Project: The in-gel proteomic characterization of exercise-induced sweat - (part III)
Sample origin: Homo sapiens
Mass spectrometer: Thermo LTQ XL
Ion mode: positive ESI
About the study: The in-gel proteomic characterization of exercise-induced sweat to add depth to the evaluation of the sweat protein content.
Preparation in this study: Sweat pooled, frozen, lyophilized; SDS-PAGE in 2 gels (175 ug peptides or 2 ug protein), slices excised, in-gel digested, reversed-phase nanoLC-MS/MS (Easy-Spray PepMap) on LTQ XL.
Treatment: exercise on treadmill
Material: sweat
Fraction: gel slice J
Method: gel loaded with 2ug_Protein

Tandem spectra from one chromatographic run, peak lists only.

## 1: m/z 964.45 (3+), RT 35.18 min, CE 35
907.55 34
924.70 59
927.54 27
932.58 40
933.37 100
934.19 57
935.00 22
936.66 18
942.25 83
942.90 71
946.31 37
949.76 31
954.95 19
1258.80 19

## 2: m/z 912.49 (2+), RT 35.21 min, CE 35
560.34 7
629.29 6
699.50 11
724.24 8
742.44 6
760.51 8
836.63 8
1046.65 100
1047.72 40
1125.79 5
1159.81 9
1246.82 10
1333.79 20
1334.81 10

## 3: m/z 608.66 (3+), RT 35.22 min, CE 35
237.11 9
265.02 11
378.10 8
491.26 6
524.07 20
580.66 7
624.18 10
667.41 44
668.07 27
724.27 55
780.82 100

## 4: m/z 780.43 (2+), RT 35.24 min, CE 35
383.14 5
496.28 5
523.86 7
667.58 18
699.47 9
836.56 6
1028.61 4
1046.66 100
1047.81 12
1333.83 5

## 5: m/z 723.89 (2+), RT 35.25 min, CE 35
270.15 4
418.93 7
480.35 5
523.89 25
524.51 4
580.38 6
624.03 9
667.41 8
699.45 16
705.89 5
714.93 6
836.49 11
1046.68 100
1047.74 20

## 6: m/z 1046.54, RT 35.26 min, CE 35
476.36 13
571.42 13
623.57 32
699.57 38
737.50 35
818.54 16
836.54 51
883.64 22
900.58 100
918.57 34
959.56 16
1011.68 15
1028.70 93
1029.67 53

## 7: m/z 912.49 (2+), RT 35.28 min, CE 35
560.23 9
629.42 6
647.39 7
699.48 11
724.26 8
760.55 7
780.82 9
836.59 8
1046.68 100
1047.70 41
1159.79 9
1246.78 10
1333.84 20
1334.88 10

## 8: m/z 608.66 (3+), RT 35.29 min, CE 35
237.12 14
265.06 16
378.11 14
491.19 9
524.05 27
580.71 9
623.87 9
624.55 5
667.69 100
724.23 80
780.54 87
781.18 60

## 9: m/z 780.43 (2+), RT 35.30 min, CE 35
383.25 5
496.21 5
523.98 7
667.45 14
699.48 9
836.53 6
1028.62 5
1046.67 100
1047.83 13
1333.85 5

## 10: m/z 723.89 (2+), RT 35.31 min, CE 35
270.16 4
383.10 5
418.91 6
523.92 25
580.58 8
623.95 8
667.55 9
699.42 17
705.95 7
715.10 8
836.54 12
1028.70 5
1046.68 100
1047.74 18

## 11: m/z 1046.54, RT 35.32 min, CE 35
623.36 33
699.48 36
737.43 35
818.55 16
836.57 47
872.52 15
882.75 15
883.59 20
900.55 100
918.55 34
959.60 15
1011.61 16
1028.61 93
1029.68 56

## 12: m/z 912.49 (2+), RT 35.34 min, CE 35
560.31 7
629.25 6
647.32 7
699.42 11
724.30 7
760.44 8
780.78 8
836.49 7
1046.74 100
1047.74 36
1159.79 8
1246.74 9
1333.85 19
1334.86 10

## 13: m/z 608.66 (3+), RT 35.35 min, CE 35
237.07 9
265.05 12
378.18 10
491.16 6
523.96 18
580.49 7
623.87 9
667.56 70
724.10 58
780.69 100
1046.67 4

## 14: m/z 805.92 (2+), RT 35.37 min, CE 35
357.29 37
367.28 7
395.17 8
470.38 21
555.27 7
573.29 8
599.96 30
1024.44 12
1038.71 100
1123.44 27
1141.55 13
1198.69 95
1236.60 22
1254.62 47

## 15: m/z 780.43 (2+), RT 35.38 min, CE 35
383.10 7
496.37 4
524.03 6
667.69 23
699.48 12
761.58 4
762.56 6
836.60 5
843.49 4
1046.67 100
1047.76 15
1333.89 9

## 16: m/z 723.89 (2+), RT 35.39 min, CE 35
418.99 9
524.02 30
580.70 14
623.85 6
624.59 6
667.69 9
699.46 15
700.39 6
705.95 6
706.60 6
715.08 7
836.57 14
1046.64 100
1047.65 46

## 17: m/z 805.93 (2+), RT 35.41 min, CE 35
357.27 39
367.26 8
395.09 8
470.40 22
555.40 7
573.30 7
599.94 28
1024.49 11
1038.63 100
1123.42 24
1141.55 14
1198.68 90
1236.59 22
1254.67 44

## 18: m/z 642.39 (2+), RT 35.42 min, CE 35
502.38 97
513.31 28
533.44 61
542.39 79
584.31 43
601.55 100
683.39 46
700.57 86
771.64 100
782.47 65
842.60 86
955.79 39
996.53 32
1109.58 43

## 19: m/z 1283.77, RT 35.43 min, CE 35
387.42 23
566.34 9
665.44 11
683.56 6
764.51 4
771.62 4
955.81 5
1066.92 4
1239.86 100
1265.93 20
1266.95 11

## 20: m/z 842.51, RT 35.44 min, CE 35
339.10 7
357.11 14
387.35 100
438.17 14
456.23 28
485.38 9
502.37 8
555.34 18
569.29 12
584.47 8
601.44 7
753.42 7
824.55 41
825.58 38

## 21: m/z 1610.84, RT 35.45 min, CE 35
711.59 6
1024.44 5
1123.42 6
1236.54 7
1254.63 6
1592.85 100

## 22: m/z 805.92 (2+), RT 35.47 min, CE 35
357.27 40
367.17 8
470.39 20
555.27 7
573.24 7
599.97 37
953.46 6
1024.36 13
1038.70 100
1123.47 27
1141.69 13
1198.69 94
1236.57 25
1254.64 43

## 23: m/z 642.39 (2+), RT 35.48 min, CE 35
502.42 93
513.27 30
533.42 50
542.40 67
584.40 34
601.47 91
683.46 41
700.59 87
771.66 100
782.59 51
842.71 75
955.79 40
996.61 29
1109.63 37

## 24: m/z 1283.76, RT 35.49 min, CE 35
387.30 22
502.48 5
566.36 14
584.41 5
665.46 10
683.52 8
764.45 5
771.67 6
842.62 4
955.80 5
978.46 4
1239.92 100
1265.90 22
1266.86 12

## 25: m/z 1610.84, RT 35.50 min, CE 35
711.46 7
1024.46 5
1123.50 6
1236.68 7
1254.75 5
1592.92 100

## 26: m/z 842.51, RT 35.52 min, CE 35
339.05 6
357.13 14
387.31 100
438.24 13
456.17 31
485.47 10
502.39 8
510.14 8
555.34 19
569.51 11
753.39 6
807.58 6
824.55 35
825.58 36

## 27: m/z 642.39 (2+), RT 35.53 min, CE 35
502.39 89
513.40 33
533.42 56
542.40 64
584.30 46
601.44 97
683.44 49
700.66 86
771.60 100
782.42 62
842.66 82
955.89 34
996.53 32
1109.56 38

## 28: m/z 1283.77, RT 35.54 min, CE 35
387.37 21
502.37 4
549.14 5
566.38 10
584.29 5
665.37 10
683.65 6
764.42 5
771.69 5
1239.87 100
1265.86 20
1266.98 13

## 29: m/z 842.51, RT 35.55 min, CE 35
338.98 7
357.07 12
387.30 100
438.21 13
456.33 26
485.41 10
502.43 7
510.37 7
555.31 16
569.43 10
584.51 7
807.64 7
824.60 30
825.61 33

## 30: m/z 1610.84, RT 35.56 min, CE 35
711.55 6
1123.51 6
1236.51 7
1254.68 5
1592.87 100

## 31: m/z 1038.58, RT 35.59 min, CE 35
328.21 20
357.33 29
452.28 23
470.30 52
541.34 15
551.20 23
569.31 100
593.29 18
654.44 29
664.53 28
682.39 61
711.53 28
779.43 14
826.73 34

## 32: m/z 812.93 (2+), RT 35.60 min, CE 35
357.37 28
464.34 4
470.40 17
569.36 7
587.42 7
606.92 29
691.98 5
967.51 5
1038.65 100
1137.50 20
1155.62 12
1212.77 81
1250.58 19
1268.55 37

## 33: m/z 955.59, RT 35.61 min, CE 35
387.35 100
452.10 12
456.32 11
470.39 11
502.32 10
551.31 13
555.21 12
569.38 35
668.41 19
682.36 12
771.79 18
920.70 11
937.69 36
938.64 35

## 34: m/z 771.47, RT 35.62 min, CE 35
286.01 6
385.16 24
387.36 100
456.26 6
484.30 17
485.46 8
498.45 8
502.41 9
584.46 7
597.37 5
669.48 24
736.76 5
753.55 16
754.60 32

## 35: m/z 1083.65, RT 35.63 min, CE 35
387.38 9
1065.97 76
1066.84 100

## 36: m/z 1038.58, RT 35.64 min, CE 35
328.09 23
357.31 25
452.24 19
470.31 53
541.39 15
551.31 24
569.36 100
593.45 19
654.50 25
664.35 26
682.46 54
711.57 23
779.47 13
826.60 38

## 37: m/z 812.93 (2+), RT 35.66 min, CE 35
357.33 31
367.32 5
464.23 5
470.42 16
569.32 8
587.31 8
606.93 32
967.36 5
1038.63 100
1137.49 20
1155.69 12
1212.74 82
1250.58 18
1268.63 37

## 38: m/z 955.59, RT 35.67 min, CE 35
387.34 100
452.23 12
456.36 10
470.23 13
502.44 12
551.40 13
555.28 11
569.28 29
668.44 19
682.41 10
771.63 18
920.60 15
937.68 41
938.69 32

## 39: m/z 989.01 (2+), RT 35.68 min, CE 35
712.29 9
724.66 7
741.63 100
742.55 25
854.65 30
855.75 7
953.67 19
1024.61 24
1095.82 23
1096.86 8
1123.54 8
1210.82 7
1422.98 13
1423.98 9

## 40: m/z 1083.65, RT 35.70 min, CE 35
387.46 8
1065.82 56
1066.77 100

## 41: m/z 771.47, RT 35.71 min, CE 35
286.04 6
370.28 6
385.31 23
387.32 100
456.31 6
484.30 20
485.46 9
498.36 10
502.44 7
584.56 7
669.44 23
670.53 7
753.66 12
754.62 34

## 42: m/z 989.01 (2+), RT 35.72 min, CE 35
488.19 7
724.58 7
741.56 100
742.55 20
792.26 9
854.64 28
855.68 7
953.64 19
1024.71 21
1095.85 22
1096.84 8
1123.49 8
1210.85 8
1422.94 11

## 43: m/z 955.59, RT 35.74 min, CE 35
387.35 100
452.23 12
456.33 12
470.27 11
502.44 11
551.31 15
555.31 11
569.32 33
668.40 18
682.41 11
771.73 18
920.75 11
937.77 41
938.72 34

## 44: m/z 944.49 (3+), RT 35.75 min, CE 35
585.05 4
669.45 8
917.72 9
923.63 100
1082.88 6
1090.96 6
1168.71 6
1252.83 5
1352.89 6
1451.96 4

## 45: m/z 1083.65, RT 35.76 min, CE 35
387.39 8
1065.79 53
1066.78 100

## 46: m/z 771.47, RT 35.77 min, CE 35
385.18 29
387.31 100
439.32 6
456.36 6
484.21 20
485.35 9
498.39 8
502.39 8
584.46 8
669.47 24
670.50 6
736.48 6
753.55 16
754.57 39

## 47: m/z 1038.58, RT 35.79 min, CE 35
328.28 22
357.28 26
452.23 20
470.41 44
541.49 20
551.34 19
569.35 100
593.50 16
654.54 25
664.40 30
682.30 65
711.56 28
779.39 14
826.56 32

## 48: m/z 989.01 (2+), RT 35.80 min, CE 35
488.20 7
555.18 7
711.95 7
741.54 100
742.60 20
792.27 8
854.69 27
953.52 20
1024.57 19
1095.80 21
1096.80 8
1123.44 9
1210.89 8
1422.95 12

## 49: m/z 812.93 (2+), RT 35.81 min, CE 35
357.31 32
367.16 4
464.18 6
470.32 16
569.34 9
587.35 7
607.01 29
795.31 4
1038.66 100
1137.49 20
1155.67 10
1212.69 80
1250.62 20
1268.67 36

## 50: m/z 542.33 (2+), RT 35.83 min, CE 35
367.10 7
466.25 9
502.41 9
533.38 100
601.50 24
700.60 15
842.65 9

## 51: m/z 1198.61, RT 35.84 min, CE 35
470.43 11
569.44 7
612.26 8
613.35 10
711.68 31
729.46 21
753.49 8
824.46 21
826.64 10
842.44 29
941.63 12
1180.31 13
1181.08 51
1181.77 100

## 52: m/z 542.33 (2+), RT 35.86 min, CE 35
367.06 8
466.32 9
502.43 9
533.47 100
601.51 25
700.57 16
842.69 9

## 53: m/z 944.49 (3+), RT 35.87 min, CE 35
526.57 6
669.51 11
781.49 8
917.65 14
923.19 60
923.86 100
1082.52 7
1090.59 6
1091.39 6
1168.76 11
1281.86 7
1343.70 6
1352.85 8
1451.98 11

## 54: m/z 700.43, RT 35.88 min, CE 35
271.20 6
314.19 15
352.30 5
385.16 10
387.35 100
413.29 10
427.18 8
485.44 8
502.47 6
508.15 4
636.47 7
665.58 7
682.55 11
683.56 25

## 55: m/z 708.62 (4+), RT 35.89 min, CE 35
528.33 44
535.65 55
605.59 36
609.51 34
633.33 36
673.36 45
690.76 100
691.57 67
692.39 64
832.68 47
839.35 37
864.25 31
895.74 34
1170.76 36

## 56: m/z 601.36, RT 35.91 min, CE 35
175.11 5
387.34 100
584.46 11
591.59 8

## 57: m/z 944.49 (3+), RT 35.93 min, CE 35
584.90 4
669.48 6
677.18 5
781.58 5
909.51 5
917.86 5
923.57 100
1082.15 5
1082.90 4
1168.74 7
1352.89 6
1452.03 6

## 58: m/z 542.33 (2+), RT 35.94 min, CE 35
367.09 8
466.29 9
502.39 8
533.41 100
601.45 26
700.61 15
842.64 9

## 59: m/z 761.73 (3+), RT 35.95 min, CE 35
605.77 21
652.59 19
710.62 25
743.51 79
744.22 33
750.42 85
825.55 46
947.44 21
961.70 41
963.06 19
1004.50 28
1013.87 20
1069.63 100
1070.46 26

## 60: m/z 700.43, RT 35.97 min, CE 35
271.23 5
314.22 15
352.41 5
370.37 5
385.26 9
387.29 100
413.19 10
427.28 7
485.45 7
502.38 7
636.46 5
665.59 8
682.56 9
683.58 24
